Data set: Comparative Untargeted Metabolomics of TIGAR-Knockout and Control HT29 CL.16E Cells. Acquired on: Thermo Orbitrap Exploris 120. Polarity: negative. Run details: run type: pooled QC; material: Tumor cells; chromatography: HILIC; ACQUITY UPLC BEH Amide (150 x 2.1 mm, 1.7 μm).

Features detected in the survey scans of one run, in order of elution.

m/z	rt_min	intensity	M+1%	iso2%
98.025	4.97	1.8e5	-	-
136.892	4.97	1.6e5	-	-
132.868	4.97	1.5e5	-	-
134.865	4.97	1.1e5	-	-
145.014	4.97	8.8e4	-	-
120.017	4.97	3.4e5	-	-
96.985	4.97	1.8e5	-	-
109.016	4.97	1.6e5	-	-
154.947	4.97	9.4e4	-	-
96.960	4.98	1.6e5	-	-
114.936	4.98	1.5e5	-	-
94.985	4.98	1.3e5	-	-
116.929	4.99	7.2e5	-	-
78.959	4.99	4.9e5	-	-
107.017	4.99	1.6e5	-	-
115.040	4.99	1.2e5	-	-
98.965	5.00	4.8e5	-	-
123.902	5.00	4.3e5	-	-
74.025	5.00	2.7e5	-	-
87.045	5.00	2.0e5	-	-
117.021	5.00	1.3e5	-	-
123.902	5.01	4.8e5	-	-
124.007	5.01	2.6e5	-	-
73.029	5.01	1.7e5	-	-
94.977	5.01	1.6e5	-	-
95.980	5.02	9.6e5	-	-
89.043	5.02	6.0e5	-	-
89.024	5.02	9.0e5	-	-
71.014	5.02	8.2e5	-	-
120.017	5.02	3.4e5	-	-
135.945	5.03	9.9e5	-	-
88.040	5.03	6.7e5	-	-
101.024	5.04	5.4e5	-	-
112.015	5.04	2.9e5	-	-
98.025	5.04	2.6e5	-	-
117.021	5.04	2.0e5	-	-
95.980	5.05	9.1e5	-	-
130.087	5.05	2.9e5	-	-
137.027	5.05	1.3e5	-	-
96.960	5.05	3.2e5	-	-
